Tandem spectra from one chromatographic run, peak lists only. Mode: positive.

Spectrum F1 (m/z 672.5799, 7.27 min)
strong (>30%): 655.500 656.500
medium (5-30%): 285.278 329.304 177.112 657.506 459.279 133.087 343.150 265.162 669.418 135.102 286.282 658.510 670.411 353.213 660.394
weak (<5%): 567.440 134.087 371.223 381.223 417.358

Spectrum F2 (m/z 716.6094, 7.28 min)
strong (>30%): 699.524 700.527
medium (5-30%): 133.087 221.142 285.281 177.112 701.534 309.181 353.218 223.150 265.158 329.304 366.147 593.468 365.166 415.258 503.289 327.196 330.306 332.207 161.119 374.972

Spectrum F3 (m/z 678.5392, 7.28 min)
strong (>30%): 365.136 337.105
medium (5-30%): 366.140 338.110 367.143 674.539 675.532 243.099
weak (<5%): 339.116 657.494 172.088 613.566 346.110 415.298 264.231 309.207 230.127 419.262 660.387 675.971 127.114 133.085

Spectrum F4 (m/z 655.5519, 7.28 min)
strong (>30%): 177.112 133.088 338.105 285.277 337.105 459.277 329.308 221.138 141.164 611.463
medium (5-30%): 241.254 353.218 134.088 160.993 269.244 155.181 239.150 175.093 265.165 327.204 354.221 454.321

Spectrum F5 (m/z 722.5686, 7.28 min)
strong (>30%): 381.117 337.114 719.562 124.082 269.724 720.529 718.562 363.879 265.159 356.187 281.264 360.228
medium (5-30%): 153.085 213.140 380.886 401.222 355.212 439.335 577.248 133.094 260.935 261.112

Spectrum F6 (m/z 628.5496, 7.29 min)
strong (>30%): 611.476 612.474
medium (5-30%): 133.085 285.279 329.305 415.255 265.167 567.444 613.478 337.103 309.193 177.113 242.253 221.137 416.267 241.255 524.418 330.310 327.194 479.392 604.865
weak (<5%): 95.087

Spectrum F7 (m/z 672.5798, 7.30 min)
strong (>30%): 655.499 656.505
medium (5-30%): 133.086 177.111 285.278 265.161 221.138 459.282 309.189 329.304 657.506 197.227 397.248 117.090 373.335 266.167
weak (<5%): 163.080 353.218 479.396 241.248 286.276 283.174

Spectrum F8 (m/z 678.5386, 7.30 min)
strong (>30%): 365.136 337.105
medium (5-30%): 366.141 338.110 367.142
weak (<5%): 339.113 674.539 675.536 676.948 287.287 283.264 510.327 676.404 430.256 505.188 658.490 232.892 639.281 640.186 105.032 319.233 489.014

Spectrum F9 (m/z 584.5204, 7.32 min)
strong (>30%): 567.448 568.451
medium (5-30%): 285.278 177.112 133.087 371.226 329.303 569.456 221.138 523.424 353.223 197.230 265.165
weak (<5%): 286.283 372.233 570.454 309.190 161.118 178.115 330.307 373.330 241.248

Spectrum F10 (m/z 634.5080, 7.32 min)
strong (>30%): 337.099 178.997 173.130 631.507 475.306 631.418 297.249 632.370 382.218 624.418 113.059 149.092 163.111 261.028 266.161 333.165 365.135 393.218 417.067 488.767 283.263 292.120

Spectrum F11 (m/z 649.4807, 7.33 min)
strong (>30%): 337.104
medium (5-30%): 338.109 447.292 633.456 154.088 163.152 477.345 250.939 255.145 289.157 305.130 315.122 481.315 157.129 167.107 207.051 256.029 337.158 477.806
weak (<5%): 163.073 165.126 324.025

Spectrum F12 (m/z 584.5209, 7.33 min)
strong (>30%): 567.447 568.451
medium (5-30%): 133.086 371.229 285.279 177.113 221.138 569.450 329.306 265.163
weak (<5%): 330.309 309.189 479.393 327.202 286.282 197.226 125.135 239.152 283.174 241.253 373.333 523.415

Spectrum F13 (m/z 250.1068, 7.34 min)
strong (>30%): 232.075
medium (5-30%): 233.079 203.074 204.080 176.063 202.067 177.066 129.034 151.054 178.077 201.055
weak (<5%): 205.083 105.034 220.075 157.024 179.065 234.082 175.049 125.040 207.082 210.934 165.075

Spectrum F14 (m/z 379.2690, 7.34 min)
strong (>30%): 250.087
medium (5-30%): 232.076 251.089 204.080 203.074 177.070
weak (<5%): 105.034 233.080 176.062 205.083 178.077 252.091 268.094 129.037 169.065 299.162 175.040 179.084 335.168 269.098 157.030

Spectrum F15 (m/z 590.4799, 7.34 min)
strong (>30%): 588.488 233.084 177.111 587.472 227.122 152.074 279.815 419.309 197.140 458.185 340.704 212.778 357.073 239.178 260.011 406.336 105.033 193.121 205.022 228.189 359.723 411.356

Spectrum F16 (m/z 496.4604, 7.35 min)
strong (>30%): 479.394 480.397
medium (5-30%): 283.176 177.112 133.085 285.276 481.397 284.176 329.305 391.341
weak (<5%): 239.149 197.225 265.161 286.283 178.118 221.141 241.253 330.304 394.346 155.173 347.318 435.362

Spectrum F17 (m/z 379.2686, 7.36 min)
strong (>30%): 250.086 232.073 251.091
medium (5-30%): 204.080 203.074 233.083 352.164 177.067 173.015 104.051 230.072 149.058 117.092 135.118 151.058 319.197 97.104 105.031 232.128 302.064 135.995 323.142

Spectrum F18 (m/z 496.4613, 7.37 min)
strong (>30%): 479.394
medium (5-30%): 480.398 283.176 133.087 285.279 177.112 329.306
weak (<5%): 221.139 481.400 391.340 286.285 435.369 241.253 284.179 134.090 265.163 197.227 195.122 127.149 117.093 239.148 222.141

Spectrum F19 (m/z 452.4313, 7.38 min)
strong (>30%): 435.368 239.149
medium (5-30%): 436.371 133.086 285.279 177.112 437.373 151.093
weak (<5%): 240.151 347.316 391.346 286.282 329.308 413.383 197.226 369.291 370.316 221.137 155.178 134.089 241.251 141.096

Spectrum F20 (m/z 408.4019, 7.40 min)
strong (>30%): 391.342 195.123
medium (5-30%): 392.345 133.086 196.127 177.114
weak (<5%): 393.343 151.095 285.278 127.146 329.310 303.284 241.249 347.325 286.280 109.065 207.128 197.224 99.119 141.163 155.173 241.214

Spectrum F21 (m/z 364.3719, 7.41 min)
strong (>30%): 151.097 347.314 133.087
medium (5-30%): 348.317 285.277 197.225 243.100 134.090
weak (<5%): 152.100 286.283 163.074 113.134 166.082 106.039 117.089 226.249 244.107 303.289 82.999 125.131 127.151 141.163

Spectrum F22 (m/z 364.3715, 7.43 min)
strong (>30%): 151.097 347.316
medium (5-30%): 133.088 243.099 348.315 152.104 105.038 285.279 197.232 142.942 165.082 349.253 102.034 178.081 321.240 164.080 183.109 325.204 235.768 335.185 252.098

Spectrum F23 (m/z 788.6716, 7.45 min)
strong (>30%): 173.154 231.195 233.178 291.216 772.586
medium (5-30%): 289.236 115.109 347.280 337.100 250.180 363.246 771.567 114.099 454.231 552.783 184.079 202.185 229.093 292.215 365.136 541.410 774.523

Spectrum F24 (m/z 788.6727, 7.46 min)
strong (>30%): 173.152 231.192 115.112
medium (5-30%): 771.587 772.602 289.236 232.204 337.109 175.132 785.556 233.169 317.268 558.843 117.091 157.126 347.235 405.328 786.573 116.117 119.088 348.282 367.277

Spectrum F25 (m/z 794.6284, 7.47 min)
strong (>30%): 481.279 337.103 482.277 173.148 790.595 791.625 773.572 454.257 171.010 209.018 335.240 339.110 365.131 193.129 563.374 138.106 238.996 476.429 477.322 627.044 674.989 751.431

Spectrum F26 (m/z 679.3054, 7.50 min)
strong (>30%): 365.137 337.106 366.139
medium (5-30%): 338.106 339.111
weak (<5%): 677.457 467.269 367.144 378.878 163.076 365.303 460.281 134.089 243.096 286.186 191.085 215.133 217.077 339.245 404.263 509.339 125.092

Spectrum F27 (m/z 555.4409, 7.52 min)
strong (>30%): 309.280 546.879 310.281
medium (5-30%): 547.390 133.088 383.779 549.837 549.370 423.318 95.087 550.355 537.433 547.888 552.236 233.127 549.873 247.254 124.080 349.205 361.785 468.064 242.826

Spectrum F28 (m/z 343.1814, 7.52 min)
strong (>30%): 163.076 105.034
medium (5-30%): 164.083 106.041 341.116 267.200 305.248
weak (<5%): 296.294 267.066 105.938 216.910 118.919 181.102

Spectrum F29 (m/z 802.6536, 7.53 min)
strong (>30%): 283.263 284.266
medium (5-30%): 799.564 785.562 366.145 365.139 800.511 294.684 111.118 283.302 787.535 795.872 160.086 168.087 97.102 293.147 332.179 327.287 142.121 317.137 457.283 481.677

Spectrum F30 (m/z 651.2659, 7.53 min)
strong (>30%): 337.104
medium (5-30%): 338.111 339.111 365.132 637.302
weak (<5%): 337.025 397.357 473.318 146.092 281.144 649.437 132.872 460.401 623.410 336.926 393.368 320.221 338.042 499.400 645.933 215.139 425.206

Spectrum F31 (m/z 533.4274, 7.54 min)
strong (>30%): 309.279 524.871 310.280
medium (5-30%): 527.351 525.377 452.395 133.086 525.873 527.852 457.353 435.358 453.406 311.283 441.351 531.355 503.380 265.257 93.070 123.116 177.115 95.087 218.095

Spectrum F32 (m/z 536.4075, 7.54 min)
strong (>30%): 309.280 457.348 533.887 310.281
medium (5-30%): 527.350 533.388 524.874 525.370 527.850 458.350 534.387 528.353 525.875 525.291 101.060 349.183 429.250 525.021 314.283 427.119 534.885 133.085

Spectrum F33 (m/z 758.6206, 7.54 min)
strong (>30%): 283.264
medium (5-30%): 284.268 755.527 756.037 741.538 747.014 366.139 756.548 742.531 283.338 615.300 389.238 634.800 175.095 575.334 725.001 241.184 301.135 595.300 735.235 756.273 232.128

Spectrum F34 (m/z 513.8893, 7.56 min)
strong (>30%): 309.279 310.281
medium (5-30%): 503.356 502.856 505.838 511.376 511.878 505.342 435.360 512.375 135.119 309.319 503.858 506.340 245.143 317.690 221.138 436.366 507.854 510.988 166.093 249.118

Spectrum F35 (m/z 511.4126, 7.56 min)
strong (>30%): 309.279 502.856
medium (5-30%): 310.286 505.334 133.085 503.857 505.832 503.353 254.142 311.189 135.118 196.947 337.041 371.228 121.100 133.108 266.274 271.127 343.300 506.015 274.173 467.334

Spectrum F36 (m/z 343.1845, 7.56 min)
strong (>30%): 163.076 105.034
medium (5-30%): 164.078 152.152
weak (<5%): 111.116 193.157 165.075 217.960 311.175 215.180 251.238 251.260 223.147 266.083 105.062 158.996 341.262

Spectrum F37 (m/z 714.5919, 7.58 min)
strong (>30%): 283.262 697.507 284.268
medium (5-30%): 711.509 133.087 698.515 712.010 712.519 711.276 318.197 327.197 311.291 383.287 703.980 221.137 344.750 705.462 251.077 463.259 658.975 265.159 287.183

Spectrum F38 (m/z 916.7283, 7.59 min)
strong (>30%): 309.278
medium (5-30%): 310.283 900.628 677.974 899.630 565.965 365.136 566.951 789.991 221.146 374.879
weak (<5%): 342.915 353.294 431.948 545.955 639.354 118.969 321.926 808.004 124.115 157.126 471.995

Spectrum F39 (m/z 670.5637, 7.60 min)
strong (>30%): 283.264
medium (5-30%): 653.477 284.268 366.130 654.478 365.137 95.085 163.074 135.115 135.007 509.684 309.273 584.694 138.094 198.121 166.090 177.117 267.027 315.282 416.348 647.622 119.929

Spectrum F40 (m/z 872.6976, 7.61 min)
strong (>30%): 309.279
medium (5-30%): 310.282 855.607 856.606 93.072 133.084
weak (<5%): 259.918 595.326 311.286 110.104 197.159 262.196 137.133 335.301 441.275 463.396 799.966 857.613 149.132 267.174 105.038 109.101

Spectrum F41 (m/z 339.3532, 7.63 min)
strong (>30%): 337.105
medium (5-30%): 163.077 321.316 105.034 125.100
weak (<5%): 303.304 209.187 223.206 227.202 139.109 219.213 322.317 251.241 199.163 135.119 319.276 191.174 329.005 111.114 113.129 163.153 111.080

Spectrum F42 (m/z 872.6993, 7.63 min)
strong (>30%): 309.279 310.283
medium (5-30%): 856.598 365.135 273.252 311.291 855.600 631.413 191.173 447.275 594.805 737.323 163.076 265.137 343.158 164.111 177.161 223.153 241.148 245.878 269.241 631.258

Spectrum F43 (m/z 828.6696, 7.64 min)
strong (>30%): 309.279
medium (5-30%): 310.281 812.596 811.580 813.579 133.085 177.118 311.284
weak (<5%): 214.950 379.331 365.135 825.557 127.112 274.147 233.208 265.166 139.042 147.123 161.063 221.126 232.198 117.094

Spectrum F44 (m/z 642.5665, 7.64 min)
strong (>30%): 625.484 365.133 636.951 626.487 366.130 637.442 337.106 93.070 561.390 458.769 147.123 149.056 265.166 429.823 623.428 525.329 547.346 177.111 363.786 367.144 486.292 529.232

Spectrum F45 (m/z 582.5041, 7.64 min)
strong (>30%): 283.263 565.428
medium (5-30%): 284.267 501.373 567.422 579.360 566.425 175.072 245.230 267.125 281.242 545.371 125.094 203.187 314.205 371.312 135.074 199.048 415.298 561.828 141.113 155.087

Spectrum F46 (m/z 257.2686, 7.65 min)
strong (>30%): 103.076 167.141 121.099 117.091 149.137 201.188 181.158 137.132 163.078 105.032 131.107 219.213 173.155 237.221 187.170 125.098 111.118 153.130 159.136 96.092 115.079 164.078

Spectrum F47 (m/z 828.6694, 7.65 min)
strong (>30%): 309.279
medium (5-30%): 310.285 173.154 811.569 812.574 133.086 311.294 135.118 231.195 309.220 214.155 232.194 117.097 193.107 383.319 826.791 131.063 173.099 233.180 481.350
weak (<5%): 93.068 154.088

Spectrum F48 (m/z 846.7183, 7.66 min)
strong (>30%): 173.152 231.196 551.430 313.205 829.616 115.113 174.154 830.621 844.074
medium (5-30%): 405.324 844.548 295.193 331.210 414.427 457.806 490.404 505.340 123.083 542.542 552.436 423.359 149.133

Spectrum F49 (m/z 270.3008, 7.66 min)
strong (>30%): 172.172 245.062 245.105 268.166 200.200 240.234 197.112 250.904

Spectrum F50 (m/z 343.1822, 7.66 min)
strong (>30%): 163.075 105.033 164.079
medium (5-30%): 106.037 296.191 108.982
weak (<5%): 304.235 239.123 217.197 162.900 179.008 305.245 270.283 331.217 341.266

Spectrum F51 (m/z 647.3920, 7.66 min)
strong (>30%): 337.105
medium (5-30%): 625.431 607.424 528.388 602.418 567.430 584.399 527.396 310.166 331.214 645.448 338.104 347.187 328.179 349.223 123.125 107.962 187.101 257.083 265.102 366.140 405.323

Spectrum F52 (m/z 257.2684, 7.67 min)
strong (>30%): 163.075 159.137 111.082 163.149 201.185 97.102 103.075 181.159 173.151 131.108 95.088 202.195 174.160 104.080 104.993 101.061 237.229 93.068 229.220 255.158 117.091 125.096

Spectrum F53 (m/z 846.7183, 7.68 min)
strong (>30%): 173.155 231.196 829.633 115.112 295.194 831.626
medium (5-30%): 332.211 405.315 117.094 367.270 830.618 292.222 662.496 221.120 233.178 829.588 159.144 145.102 296.044 296.198 371.101 450.291

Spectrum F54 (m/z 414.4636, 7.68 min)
strong (>30%): 396.420
medium (5-30%): 397.426 239.124 397.182 117.092 203.182 109.099 225.100 363.257 366.411 123.118 124.122 173.149 216.184 240.127 309.291 354.231 367.415 381.336 113.978 293.174 159.074

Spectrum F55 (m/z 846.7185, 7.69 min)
strong (>30%): 173.153 231.192 830.622 115.114 829.627
medium (5-30%): 289.234 290.235 233.173 291.212 465.343 320.189 407.330 808.006 347.285 109.067 133.087 779.406 835.497 302.220 318.935 423.322 685.297

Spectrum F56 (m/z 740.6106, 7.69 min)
strong (>30%): 309.280
medium (5-30%): 310.283 723.524 724.527 327.193 353.305 109.099 337.113 725.532
weak (<5%): 267.190 732.875 173.151 280.294 121.101 177.115 485.253 141.099 437.303 450.341 737.402 111.116 266.245

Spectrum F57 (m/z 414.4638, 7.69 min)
strong (>30%): 396.420 397.427
medium (5-30%): 412.366 378.412 141.113 108.083 412.311 135.120 363.250 411.365 175.130 331.208 396.470 155.984 97.104 117.085 153.166 251.203 310.148 312.042 361.766 379.405

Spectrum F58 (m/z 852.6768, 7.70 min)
strong (>30%): 338.126 850.042 509.334 849.670 365.141 849.529 848.651 849.592 677.978 390.168 315.175 313.198 416.827 835.095 147.120 174.071 171.091 376.012 535.371 807.992 159.136 347.286

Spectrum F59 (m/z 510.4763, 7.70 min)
strong (>30%): 493.410
medium (5-30%): 283.174 494.416 343.322 177.108 299.291 284.179 344.321 460.301 495.404 221.138 255.271 133.087 395.267 135.120 291.298 170.117 202.833 368.795 485.815
weak (<5%): 211.243 251.241

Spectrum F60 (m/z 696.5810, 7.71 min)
strong (>30%): 309.278
medium (5-30%): 679.501 310.280 680.499 381.108 441.347 337.104 365.149 221.141 177.111 133.088 311.281
weak (<5%): 353.078 681.513 227.130 309.133 209.113 229.193 361.233 222.146 356.720 96.088

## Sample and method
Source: Homo sapiens
MS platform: maXis
Preparation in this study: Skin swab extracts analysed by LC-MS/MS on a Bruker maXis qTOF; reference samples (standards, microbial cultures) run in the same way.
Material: skin swab
Dataset: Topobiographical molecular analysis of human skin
